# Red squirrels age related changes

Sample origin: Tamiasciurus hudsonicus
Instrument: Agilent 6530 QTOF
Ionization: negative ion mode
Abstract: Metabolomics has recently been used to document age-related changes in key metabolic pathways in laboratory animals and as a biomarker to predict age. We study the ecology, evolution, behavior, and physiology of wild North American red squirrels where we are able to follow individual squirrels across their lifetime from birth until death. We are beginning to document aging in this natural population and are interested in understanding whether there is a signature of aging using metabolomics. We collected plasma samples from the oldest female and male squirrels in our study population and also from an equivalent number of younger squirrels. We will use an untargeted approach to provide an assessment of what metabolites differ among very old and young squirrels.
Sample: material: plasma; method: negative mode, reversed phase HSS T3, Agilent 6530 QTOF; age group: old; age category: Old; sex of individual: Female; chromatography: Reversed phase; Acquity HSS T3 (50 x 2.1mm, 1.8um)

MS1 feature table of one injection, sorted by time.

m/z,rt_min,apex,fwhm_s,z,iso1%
202.049,1.29,2.8e3,5,-,-
155.014,1.29,2.4e3,9,-,-
171.039,1.29,2.4e3,6,-,-
169.046,1.29,2.0e3,8,-,-
291.035,1.30,1.8e3,2,-,-
57.035,1.30,1.4e3,6,-,-
165.038,1.30,1.4e3,10,-,-
139.001,1.31,1.9e3,7,-,-
249.055,1.31,1.9e3,10,-,-
395.094,1.31,1.7e3,6,-,-
111.017,1.31,1.6e3,6,-,-
61.989,1.31,1.6e3,8,-,-
137.054,1.31,1.5e3,3,-,-
276.054,1.31,1.3e3,9,-,-
191.025,1.33,5.3e3,9,-,-
218.047,1.33,2.7e3,7,-,-
231.097,1.33,1.9e3,13,-,-
216.042,1.34,8.1e3,6,-,-
188.056,1.34,7.8e3,5,-,-
159.029,1.34,4.3e3,7,-,-
441.081,1.34,3.8e3,6,1,31
218.044,1.34,3.0e3,5,-,-
586.176,1.34,2.6e3,4,1,31
405.107,1.34,2.3e3,6,-,-
99.009,1.34,1.8e3,6,-,-
320.075,1.34,7.4e3,4,-,-
300.016,1.34,4.0e3,8,-,-
360.129,1.34,4.0e3,4,-,-
385.102,1.34,4.0e3,6,1,22
407.084,1.34,3.3e3,6,1,23
470.129,1.34,2.7e3,7,1,34
276.057,1.34,1.4e3,6,-,-
205.036,1.35,7.6e3,5,1,13
342.057,1.35,4.4e3,5,1,18
412.067,1.35,1.9e3,4,-,-
503.071,1.35,1.3e3,6,-,-
257.030,1.36,4.4e3,5,-,-
229.032,1.36,2.1e3,7,-,-
316.040,1.36,1.3e3,13,-,-
349.021,1.36,1.3e3,3,-,-
306.981,1.37,1.8e3,6,-,-
266.970,1.37,1.4e3,5,-,-
207.051,1.37,1.3e3,5,-,-
230.995,1.38,3.6e3,5,-,-
324.074,1.39,3.7e3,9,-,-
341.029,1.39,2.4e3,7,-,-
333.092,1.39,3.5e3,6,1,20
379.085,1.39,2.4e3,9,-,-
511.142,1.39,2.1e3,6,1,26
260.025,1.40,3.0e3,3,-,-
611.143,1.40,2.2e3,6,1,30
357.093,1.40,2.1e3,20,-,-
347.109,1.41,7.7e3,3,1,21
283.102,1.42,5.1e3,11,1,20
222.988,1.43,4.9e3,11,1,8
207.082,1.43,2.5e3,3,-,-
393.103,1.44,7.3e3,12,-,-
147.029,1.44,5.2e3,6,1,8
231.048,1.44,2.6e3,3,-,-
269.082,1.44,2.5e3,5,-,-
139.015,1.44,2.4e3,11,-,-
187.024,1.44,1.8e3,17,-,-
297.058,1.44,2.1e3,11,-,-
228.053,1.45,1.9e3,9,-,-
239.015,1.46,1.8e3,6,-,-
130.050,1.47,7.8e3,8,-,-
202.071,1.47,2.3e3,6,-,-
255.823,1.48,1.5e3,5,-,-
394.104,1.48,1.4e3,13,-,-
227.072,1.49,1.6e3,15,-,-
257.076,1.50,1.9e3,7,-,-
145.055,1.51,2.4e3,12,-,-
204.087,1.51,2.2e3,8,-,-
244.062,1.51,1.7e3,4,-,-
293.055,1.51,1.4e3,6,-,-
195.811,1.51,1.3e3,17,-,-
191.023,1.52,4.0e3,12,-,-
231.093,1.52,2.1e3,3,-,-
389.187,1.53,6.1e3,4,1,19
304.054,1.53,5.4e3,10,-,-
231.046,1.53,2.9e3,5,-,-
258.092,1.53,1.4e3,4,-,-
330.071,1.53,1.3e3,9,-,-
217.032,1.54,6.6e3,15,-,-
130.189,1.54,2.5e3,5,-,-
290.930,1.54,2.3e3,13,-,-
283.156,1.54,2.2e3,5,-,-
418.139,1.54,1.5e3,6,-,-
303.205,1.54,1.3e3,10,-,-
256.116,1.54,7.5e3,7,-,-
133.050,1.54,6.6e3,7,1,8
73.030,1.54,6.3e3,5,-,-
253.092,1.54,5.2e3,8,1,14
338.181,1.54,2.4e3,5,-,-
292.926,1.54,2.1e3,12,-,-
318.076,1.54,1.8e3,5,-,-
197.807,1.54,1.5e3,22,-,-
165.031,1.54,1.4e3,4,-,-
199.026,1.54,1.4e3,10,-,-
141.014,1.54,1.3e3,3,-,-
